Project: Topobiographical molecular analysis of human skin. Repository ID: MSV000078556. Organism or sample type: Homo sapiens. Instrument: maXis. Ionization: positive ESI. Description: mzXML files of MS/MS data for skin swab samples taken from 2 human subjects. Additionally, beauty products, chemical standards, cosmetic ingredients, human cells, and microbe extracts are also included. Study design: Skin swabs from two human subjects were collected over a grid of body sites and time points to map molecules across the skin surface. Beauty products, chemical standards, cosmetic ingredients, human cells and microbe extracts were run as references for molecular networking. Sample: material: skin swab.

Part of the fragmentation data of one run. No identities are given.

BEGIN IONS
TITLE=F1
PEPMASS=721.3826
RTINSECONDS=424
102.0671 4
115.1093 5
162.9851 4
177.1101 6
199.1611 4
212.1290 5
221.1356 5
239.0862 6
240.2401 4
261.1104 5
265.1010 6
290.1553 5
294.1823 5
306.1689 4
306.9452 4
310.2737 4
326.2869 5
339.1825 6
348.7806 5
349.8954 5
352.8246 4
377.2614 4
394.7401 4
398.2556 6
401.2329 5
424.0942 6
517.3278 5
547.4223 4
557.3999 7
601.4291 28
602.4268 11
603.4364 6
621.4396 12
622.4515 4
676.4427 4
721.3777 100
END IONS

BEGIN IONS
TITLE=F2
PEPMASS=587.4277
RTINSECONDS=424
124.0830 7
133.0844 18
159.0997 7
176.1130 7
188.1015 7
199.0741 7
199.1218 7
285.2184 6
289.1638 8
333.1932 8
355.1737 7
376.1924 6
377.2112 10
385.2583 8
393.7848 9
433.3275 6
472.2829 7
509.2964 7
509.8214 9
537.4022 6
541.7758 6
578.0377 8
578.9106 22
579.4087 15
579.9013 10
581.3961 7
581.8899 12
582.8564 8
585.3311 6
585.8651 6
587.4235 100
END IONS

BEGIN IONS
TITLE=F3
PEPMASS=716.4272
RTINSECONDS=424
117.0865 5
121.1003 6
158.1332 5
177.1124 6
185.0870 5
203.1227 5
213.1234 7
221.1504 5
236.1316 8
242.9689 6
243.1487 6
254.1615 6
256.2642 7
261.2468 6
273.1898 8
278.1844 6
283.2613 5
311.2270 6
311.2884 9
353.8972 7
381.1290 5
389.2254 5
421.2775 5
449.8885 6
518.9796 6
601.4252 22
617.4834 5
619.4360 100
620.4410 40
621.4478 15
635.4122 7
645.4395 5
689.7398 6
692.8030 6
699.5250 4
712.9429 6
END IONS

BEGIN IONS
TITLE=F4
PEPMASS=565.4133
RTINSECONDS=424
89.0607 4
102.0663 5
124.0765 5
133.0803 8
177.1089 4
219.1271 4
272.1659 5
294.1963 5
295.0904 4
300.9423 5
310.3231 4
329.3002 4
340.8474 4
365.1235 4
408.3977 4
415.8037 4
419.0045 4
450.2686 4
481.2958 4
482.4000 4
483.1513 4
490.1864 4
490.8822 5
516.8537 8
518.3509 4
524.8759 4
547.3811 5
556.8970 22
557.3925 17
557.6060 6
557.8951 16
558.3997 7
559.3720 7
560.3653 4
563.3228 5
565.4104 100
END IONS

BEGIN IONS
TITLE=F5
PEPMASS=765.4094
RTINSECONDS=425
133.0851 5
142.9352 4
191.1434 6
206.9319 5
214.7988 6
221.0531 5
261.1122 6
265.1029 6
280.1679 6
283.1090 8
287.1352 4
309.1230 5
314.9175 5
315.1822 5
421.2974 4
465.2970 5
469.3284 5
557.3995 7
562.3201 5
591.0118 5
601.4438 6
645.4603 21
646.4592 11
647.4626 6
648.4577 4
664.4712 22
665.4698 7
666.4731 7
677.3453 7
685.5018 8
686.5267 5
717.9373 5
761.4175 6
762.5286 4
765.4017 100
END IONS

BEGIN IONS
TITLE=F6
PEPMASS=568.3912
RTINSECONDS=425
95.0555 8
133.0834 20
177.1199 8
178.1135 7
197.2245 8
205.1027 7
221.1427 9
240.1603 7
265.1661 9
287.1830 8
296.1912 8
349.7657 7
352.2502 8
371.7982 10
386.2467 8
394.7999 8
400.2862 9
403.2351 8
458.7756 7
461.7614 7
519.3463 11
521.9149 10
541.8135 9
556.8941 33
557.3983 24
559.3686 25
565.4074 57
565.9145 100
566.4070 23
566.6375 9
566.8174 8
568.3896 37
END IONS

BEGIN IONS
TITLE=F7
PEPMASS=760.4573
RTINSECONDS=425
108.0807 8
130.0599 9
177.1080 6
205.0515 7
215.0174 6
228.0812 6
228.2404 7
311.2940 5
336.1653 6
369.7921 6
390.2150 7
397.1890 5
437.2432 7
447.3044 6
455.2521 6
516.8311 7
522.7282 6
545.7404 7
645.4454 15
659.5157 12
659.8956 7
663.4644 100
663.5848 5
664.4683 58
665.4651 8
677.3281 7
685.5239 7
710.1595 7
733.7438 7
743.4365 5
757.8502 7
END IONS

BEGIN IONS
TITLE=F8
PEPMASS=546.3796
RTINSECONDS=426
132.9624 9
133.0837 29
135.0799 7
177.1038 9
189.1013 8
217.0717 7
221.1425 15
222.1454 7
239.1428 8
243.1151 8
273.0820 8
276.1461 9
286.2770 7
325.2721 8
369.2383 8
406.2634 7
436.7720 13
436.8004 9
457.3336 10
494.8363 18
497.3205 8
497.8250 8
513.3662 10
525.2910 9
534.8848 28
535.3832 39
535.8854 21
536.3687 11
537.3643 22
538.3629 7
540.8935 8
543.3955 79
543.8975 100
544.3965 68
544.7521 8
546.3766 81
END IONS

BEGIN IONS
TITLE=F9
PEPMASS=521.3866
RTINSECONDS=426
97.0998 8
102.0674 10
124.0766 10
133.0829 18
177.0936 8
178.1048 12
196.0871 9
221.1403 10
273.7066 9
274.1706 9
287.9183 9
298.6808 9
329.3166 9
349.7743 8
362.2313 8
371.7871 8
383.7426 8
414.7636 8
439.1567 9
439.1913 10
457.1720 13
459.1833 12
462.3516 8
470.3537 11
473.8536 11
475.3011 15
477.3701 8
492.2580 9
512.7988 8
512.8690 59
513.3730 45
513.8745 18
514.3885 11
515.3460 8
515.8441 10
521.3842 100
END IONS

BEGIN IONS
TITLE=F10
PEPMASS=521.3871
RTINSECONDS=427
102.0693 8
116.0807 3
133.0844 8
166.0940 5
177.0899 3
224.1469 3
285.2758 4
294.2099 3
352.2501 4
358.2081 3
362.2192 3
371.7891 3
414.7578 6
415.2542 3
415.7714 3
417.7357 4
470.3483 4
472.8260 6
473.3303 4
473.8324 4
481.2541 3
505.0836 3
512.8707 70
513.3673 32
513.8776 10
514.3734 3
515.3478 13
515.8470 9
516.3566 4
521.3824 100
END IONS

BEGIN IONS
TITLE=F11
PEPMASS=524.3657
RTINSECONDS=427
133.0842 9
135.1052 12
221.1457 9
232.1224 8
240.2312 8
247.1365 8
349.7805 14
372.3734 8
376.1697 8
401.0183 9
406.2491 9
422.2052 8
428.7792 8
446.1941 11
472.8246 19
475.2948 8
501.3595 9
504.8530 8
505.3204 8
507.3605 8
512.8719 60
513.3709 60
513.8711 20
515.3490 27
515.8502 20
516.3615 9
521.3846 80
521.8864 57
522.3843 46
522.8145 9
524.3666 100
END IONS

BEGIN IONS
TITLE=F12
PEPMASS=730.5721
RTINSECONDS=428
101.0575 8
107.0477 8
115.1092 10
133.0793 7
141.1153 10
158.0835 7
173.1517 26
175.1304 7
187.1487 7
211.1114 8
231.1986 16
251.1882 9
289.2338 15
293.1709 8
310.0782 7
311.2907 8
322.1778 9
323.2599 7
341.1707 7
351.2846 9
407.2972 7
410.1919 7
415.2488 9
425.3037 8
459.1209 9
461.2150 7
504.3247 8
522.8058 8
545.8475 8
599.9585 9
637.3693 7
644.1029 8
713.5413 12
714.5613 12
727.4782 10
730.5674 100
END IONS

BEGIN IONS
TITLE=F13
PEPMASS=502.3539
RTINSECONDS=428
124.0810 11
127.1480 12
133.0834 16
177.1099 31
221.1387 14
232.1296 13
243.1181 11
259.1115 13
265.1630 21
287.1664 12
298.1587 12
308.2254 12
330.3150 15
331.7148 13
333.1877 16
341.2324 14
395.2249 18
395.7209 12
421.1885 38
439.2059 16
457.2101 13
482.8445 15
490.8567 100
491.3555 87
491.8623 81
492.3563 18
492.8623 16
493.3346 56
493.8352 29
494.3376 14
494.8389 13
499.3680 63
499.8719 92
499.9631 14
500.3720 54
502.3474 95
END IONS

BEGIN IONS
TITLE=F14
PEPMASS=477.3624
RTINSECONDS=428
99.0541 8
133.0818 11
134.0881 7
171.1074 7
188.1019 8
197.2225 7
222.8482 6
232.1286 6
243.1460 7
254.1384 9
275.2184 7
289.1678 9
336.2712 6
344.1222 6
362.2152 10
362.7242 11
364.6984 7
370.7369 15
371.2283 8
373.2151 8
397.2571 7
413.3306 7
426.8427 10
429.2614 6
443.2930 6
457.1826 7
460.3302 14
460.8278 11
467.3409 9
468.8452 79
469.3473 62
469.8441 11
471.3246 40
471.8236 11
472.8283 9
477.3566 100
END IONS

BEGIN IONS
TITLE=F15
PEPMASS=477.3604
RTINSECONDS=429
133.0859 16
175.1097 4
177.1128 5
188.0988 4
199.1196 5
221.1443 6
232.1253 4
265.1633 6
285.2790 8
328.7525 4
330.2442 4
352.2445 6
362.2240 12
370.7416 8
371.2383 5
373.2195 6
373.7123 5
421.1996 5
427.3064 6
428.8335 4
460.3369 12
460.3789 5
468.8448 100
469.2258 4
469.3459 57
469.8454 23
470.1436 4
470.3466 8
470.9857 4
471.3226 36
471.8252 26
472.3243 12
477.3581 97
END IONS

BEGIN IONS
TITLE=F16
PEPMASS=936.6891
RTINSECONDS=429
113.0942 7
115.0737 20
117.0718 7
126.0622 8
133.0847 14
159.0099 6
215.1198 7
227.1337 6
241.9449 6
277.2177 6
295.2310 6
311.2769 6
329.3152 7
335.1895 6
377.2161 8
408.2979 7
426.2025 7
427.2125 10
445.1665 7
529.3409 8
537.3254 8
582.3878 7
869.1462 7
919.6459 9
929.1187 5
936.6815 100
END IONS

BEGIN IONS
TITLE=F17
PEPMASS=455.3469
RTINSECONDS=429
97.0979 9
102.0646 12
133.0832 26
187.1516 10
199.1224 12
231.1575 8
232.1258 8
285.2763 17
287.1768 9
298.1555 10
317.6902 10
340.2118 25
340.7105 10
348.7190 21
351.1912 14
351.7019 8
352.7509 8
394.2990 9
437.2307 11
438.3482 12
438.8215 10
439.3048 9
443.2934 9
446.8310 96
447.3321 81
447.8356 24
448.3368 16
449.3094 100
449.8116 54
450.3132 13
455.3430 65
END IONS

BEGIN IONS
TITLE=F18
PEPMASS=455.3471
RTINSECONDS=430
133.0850 17
135.0891 6
177.1110 8
199.1229 6
221.1349 13
230.1580 6
232.1213 6
252.1598 6
254.1313 9
259.0893 6
299.6713 6
304.7068 6
309.2003 6
317.7007 11
320.1862 5
336.3698 5
340.2064 21
348.7199 22
349.2157 6
349.7650 9
351.2032 5
381.7979 7
405.2903 7
438.3241 18
439.3240 7
446.8319 100
447.0793 5
447.3331 49
447.8335 15
448.3384 6
449.3076 65
449.8090 33
450.3152 7
451.3922 5
453.1849 5
455.3446 49
END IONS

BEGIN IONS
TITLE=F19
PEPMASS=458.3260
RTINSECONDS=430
102.0634 10
133.0838 12
142.0892 11
155.0981 10
166.0891 11
177.1088 29
188.1032 18
199.1235 12
210.1161 10
221.1398 27
232.1264 12
294.6982 12
307.1863 10
330.2479 11
333.1868 13
348.7209 24
349.2198 11
351.1967 17
351.7023 17
411.3244 11
413.3066 10
424.8203 10
438.8122 12
441.2863 11
446.8307 29
447.3346 53
447.8387 21
448.3309 16
449.3100 100
449.8123 64
450.3111 33
451.3077 12
453.8158 10
455.3510 20
455.8441 13
458.3216 69
END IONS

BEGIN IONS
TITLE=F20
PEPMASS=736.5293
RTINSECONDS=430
115.1117 5
139.0719 4
155.0659 5
168.1014 4
170.0999 5
174.1532 4
177.1095 4
185.0929 4
229.1017 4
231.1922 4
243.1524 6
283.2650 4
301.0013 5
311.2871 8
343.2379 5
389.2657 5
421.2097 4
428.8251 5
447.2919 4
464.3760 5
480.2545 4
484.9454 4
505.3235 3
615.0369 5
621.4259 4
629.4489 6
693.2811 5
712.3397 4
720.0813 5
732.5675 3
732.6098 3
733.4642 5
733.5750 13
734.5460 3
734.5959 3
736.5280 100
END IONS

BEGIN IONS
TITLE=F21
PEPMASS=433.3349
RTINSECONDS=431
119.0831 7
141.1089 11
141.1604 8
177.1126 12
208.1437 8
221.1361 16
276.1603 9
280.1649 7
285.1607 9
286.2273 8
287.1834 8
318.1975 18
318.7006 22
326.7107 17
327.7474 7
329.1877 21
329.6749 7
330.1825 13
330.2321 12
371.7756 8
399.3186 8
415.2507 11
416.3111 20
416.3436 9
417.3276 18
417.8215 7
424.8193 77
425.3191 46
425.8189 13
426.3331 8
427.2960 100
427.3853 11
427.7989 45
428.3016 10
431.7899 8
433.3300 20
END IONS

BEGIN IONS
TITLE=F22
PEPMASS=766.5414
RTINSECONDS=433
88.0636 5
109.0793 5
191.0775 5
230.1458 5
235.1737 4
256.1533 5
283.1811 5
283.2681 5
421.2746 4
449.3107 4
504.0032 4
511.7141 4
569.3149 4
686.4606 4
713.3954 4
742.7330 5
745.5610 3
747.5251 4
760.7706 5
762.5125 4
762.5842 20
763.3942 5
763.5260 4
763.5822 10
763.7271 5
763.9985 3
764.5887 8
766.5385 100
END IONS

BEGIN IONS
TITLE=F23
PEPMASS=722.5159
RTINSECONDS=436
117.0889 21
129.0779 17
134.0859 20
143.1695 16
146.0889 16
155.1055 16
173.0818 18
175.1356 13
177.0901 14
212.1266 17
214.8048 22
215.1459 19
283.2635 13
297.1915 19
311.2883 15
312.2990 15
341.3398 17
350.7111 16
359.2478 16
395.2033 18
416.2624 17
444.1517 18
449.2530 17
463.2711 17
471.2336 12
484.2625 19
520.8077 16
522.0834 20
628.5710 17
705.4526 17
711.4622 20
712.4774 21
718.5670 26
719.4985 21
720.9910 17
722.5059 100
END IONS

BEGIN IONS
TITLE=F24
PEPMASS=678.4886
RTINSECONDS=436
121.0633 4
169.0698 7
201.8049 6
262.1447 4
274.2068 7
279.8188 4
283.2608 7
284.2629 4
311.2961 16
315.6804 5
317.1976 4
329.2192 5
337.1027 12
338.1054 8
365.1282 15
366.1387 8
367.1364 4
372.2434 4
373.2260 5
380.7186 4
419.3672 4
468.3000 4
471.2303 9
576.6489 5
594.1680 5
637.1638 4
657.2024 4
657.4970 3
657.9467 5
666.4550 4
674.5340 6
674.9197 4
675.5316 4
676.9454 15
678.4852 100
END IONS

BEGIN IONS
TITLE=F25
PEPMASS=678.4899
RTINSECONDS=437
137.0279 11
163.0260 13
172.1154 13
177.1107 11
223.1333 12
225.1006 11
253.1046 13
261.1253 11
284.2574 14
311.2937 30
312.3018 11
329.2189 10
337.1042 69
338.1060 9
359.2403 16
365.1348 56
366.1375 22
367.1401 11
369.2956 11
391.2883 11
393.2174 13
437.2401 11
481.2631 8
485.7380 11
595.3177 8
601.2158 11
612.3820 12
614.3959 12
646.4869 10
662.4728 16
666.4056 14
675.4102 11
675.4827 11
675.9430 9
676.7648 12
678.4825 100
END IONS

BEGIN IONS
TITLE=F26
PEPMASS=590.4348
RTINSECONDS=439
117.0673 8
133.0847 13
146.0984 10
151.1054 10
203.0182 8
233.0744 7
243.1101 7
245.1403 9
283.2651 23
286.1228 8
291.1827 10
301.1803 8
311.3047 7
333.1842 11
375.2064 7
396.3698 9
399.2390 6
506.0717 8
532.1662 8
570.4656 6
578.8514 8
579.3589 6
579.8516 7
587.3752 9
587.4761 8
588.3420 7
588.3937 5
590.4325 100
END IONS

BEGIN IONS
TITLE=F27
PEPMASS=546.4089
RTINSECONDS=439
105.0311 7
131.0663 6
133.0854 11
177.1144 4
181.0549 6
184.8953 6
188.1236 6
221.0443 6
235.0425 6
241.1380 7
243.1180 6
275.1654 8
283.2644 19
284.2632 4
285.2679 7
287.1898 7
315.2281 6
337.1064 10
347.1678 7
347.9016 6
349.1785 8
385.2120 6
465.2242 5
505.1411 7
516.6278 6
527.4045 9
535.8647 6
543.3411 11
544.3201 6
544.3765 4
544.4293 8
544.8026 6
546.4048 100
END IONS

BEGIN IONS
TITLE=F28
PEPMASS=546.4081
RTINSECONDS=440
163.0260 8
221.1419 11
240.8542 9
255.1900 11
261.1091 11
265.1565 9
271.0781 9
283.2616 47
284.2628 17
285.2710 9
311.2944 6
312.2946 14
337.1001 9
381.2927 9
393.7578 11
409.2260 8
420.7564 8
499.3585 9
534.3334 8
534.8298 11
543.3510 7
543.8704 11
546.4073 100
END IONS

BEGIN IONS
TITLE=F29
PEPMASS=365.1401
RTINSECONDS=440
142.9391 100
151.0922 54
165.0745 43
299.1791 62
336.9715 54
END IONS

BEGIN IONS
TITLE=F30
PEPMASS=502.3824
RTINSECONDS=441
131.0709 7
150.9808 11
243.1183 5
267.2098 7
283.2556 20
284.2634 13
314.1913 7
367.1731 7
371.2427 7
415.1798 6
438.2069 6
456.2183 4
465.8377 7
471.3638 6
482.4039 4
499.4341 8
502.3772 100
END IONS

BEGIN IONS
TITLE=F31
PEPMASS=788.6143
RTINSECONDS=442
115.1087 5
131.0732 5
173.1506 7
174.1515 5
175.1371 7
196.0648 6
217.1334 5
221.1450 4
231.1981 16
283.2581 5
298.1724 6
367.2504 5
397.2056 5
397.2333 5
400.3222 4
401.8472 5
401.9109 5
407.2978 5
417.2607 5
425.7672 5
427.2576 4
508.2166 5
621.5076 5
744.9508 5
756.1330 6
771.6146 7
772.5613 7
777.4857 7
778.5046 6
785.0460 5
785.4471 5
786.0030 7
786.1327 5
786.7181 5
787.0193 6
788.6076 100
END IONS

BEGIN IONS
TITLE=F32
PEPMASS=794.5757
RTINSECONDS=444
123.9370 4
141.1167 5
174.1557 4
224.1053 4
267.2682 5
283.1743 4
283.2579 4
311.2942 5
317.1902 4
325.8781 5
333.1973 5
386.2585 5
398.2006 5
413.2455 4
434.3178 5
441.2050 3
443.2216 4
445.3001 5
465.3442 4
497.2655 4
505.3284 3
547.8325 4
559.7489 7
699.9129 5
790.6221 5
791.6165 4
792.6138 3
794.5695 100
END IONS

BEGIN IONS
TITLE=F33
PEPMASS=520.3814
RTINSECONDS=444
241.0701 8
283.2625 100
284.2632 23
285.1920 6
285.2703 6
298.1625 7
307.1790 7
309.2628 8
327.2793 6
351.2397 7
352.8138 7
384.2332 7
393.2529 6
414.7989 8
507.2710 7
509.9209 6
511.8582 31
512.3602 7
512.8578 20
513.3699 6
514.1859 7
514.3394 25
514.8387 10
515.3540 7
517.3737 6
518.3494 6
520.3813 80
END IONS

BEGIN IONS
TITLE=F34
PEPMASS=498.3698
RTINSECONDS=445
111.1131 7
133.0837 8
164.9811 8
177.0906 8
192.1202 9
203.1085 8
240.2340 7
276.1501 10
283.2607 100
284.2666 35
285.2520 11
295.6846 8
319.0977 8
320.1960 11
371.2306 8
371.2880 10
373.2060 7
389.3313 7
410.9726 8
413.0186 7
413.1762 9
429.2646 9
453.7595 9
457.3246 12
482.3382 8
489.8506 30
490.3510 24
490.8537 7
491.1458 9
491.4367 9
492.3222 27
492.8315 8
493.3273 8
493.8152 12
496.4258 7
496.8019 7
END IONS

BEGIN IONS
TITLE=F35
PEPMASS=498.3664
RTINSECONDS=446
93.0694 10
105.0331 9
107.8720 10
121.0982 8
131.1027 9
133.0631 8
133.0884 8
145.1027 7
179.9757 8
196.0896 9
207.1693 8
252.1625 8
283.1474 8
283.2607 100
284.2619 31
317.7002 18
328.9682 8
377.2037 7
389.6730 8
417.0004 13
419.2282 8
428.9932 9
457.3201 7
480.3757 7
489.8518 32
490.3520 17
490.8570 8
492.3321 8
492.8326 16
493.3518 10
496.3838 17
496.4116 16
498.3611 29
END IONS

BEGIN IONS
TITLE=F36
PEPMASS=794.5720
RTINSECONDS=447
157.1174 4
167.0691 4
231.1904 3
273.1573 3
283.2597 6
284.2626 6
299.1686 3
329.1931 4
331.2059 3
366.3021 4
374.8636 3
395.7248 3
442.7863 4
481.2816 6
493.2372 3
505.3282 5
544.3923 4
553.2550 4
559.2669 3
563.3741 2
621.4213 5
728.5398 4
729.2376 3
757.5107 4
781.5112 4
790.6213 11
791.5036 3
791.6245 8
792.5722 3
792.6271 4
792.9443 4
794.5673 100
END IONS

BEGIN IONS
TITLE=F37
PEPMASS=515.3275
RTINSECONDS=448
114.9516 7
127.1402 7
133.0830 12
134.0879 7
135.0983 7
155.0979 7
155.1784 7
177.0906 7
177.1093 22
195.1220 9
202.1013 6
207.0978 6
217.9543 6
221.1346 6
239.1482 26
241.1534 8
243.1830 7
244.1575 7
276.1523 8
280.8871 6
285.2807 5
329.3073 10
373.3370 7
381.6924 7
384.2253 7
385.2469 8
435.3657 100
436.3688 45
436.4458 6
437.3741 9
466.7433 7
471.2513 6
472.1995 5
509.8399 6
513.3493 6
END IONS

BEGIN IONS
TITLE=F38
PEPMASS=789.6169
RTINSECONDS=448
112.0751 12
115.1111 10
116.1162 13
173.1527 36
174.1583 11
175.1339 11
221.1417 10
225.1063 13
229.1212 10
231.1928 50
232.1951 10
233.1791 36
242.1362 14
247.1967 14
249.0373 13
255.1422 11
289.2367 23
290.2398 10
311.2944 8
317.1831 10
337.2049 10
347.2729 15
350.2566 10
351.1911 11
397.2013 10
405.3236 8
455.2986 11
553.2813 8
559.2958 17
753.3522 11
772.5870 18
777.4948 13
786.4331 10
786.9907 10
787.8666 13
789.6087 100
END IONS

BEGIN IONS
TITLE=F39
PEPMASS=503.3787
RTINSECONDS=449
109.0959 8
133.0825 8
185.9294 8
221.1388 10
233.0897 9
245.1324 10
248.1439 8
249.2570 8
299.2546 8
304.8210 8
337.3004 5
362.2230 9
370.7523 10
371.2234 10
371.7330 8
377.3120 9
379.2570 9
381.3158 8
479.1479 8
479.3785 13
482.2515 8
483.3539 8
494.7971 8
494.8590 27
495.3618 16
495.8661 8
496.3639 10
497.3355 15
497.8493 16
501.2483 8
501.3721 100
501.8182 9
503.3758 20
END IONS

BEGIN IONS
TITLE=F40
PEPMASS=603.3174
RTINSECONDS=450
107.9631 4
117.0911 3
123.0424 4
131.0710 4
132.1064 4
142.9380 4
151.0293 4
177.0896 3
195.0584 4
207.7853 5
210.1218 3
227.2056 4
237.0682 3
283.1058 4
328.1867 5
329.2284 4
393.2781 3
398.2328 4
428.9239 4
437.7683 4
454.9685 4
469.3570 3
483.3801 9
484.3585 5
499.3628 4
521.8110 4
523.3699 4
524.4539 10
525.4167 5
526.4720 4
544.1213 4
563.2405 4
601.2758 6
601.3622 4
601.4643 3
603.3126 100
END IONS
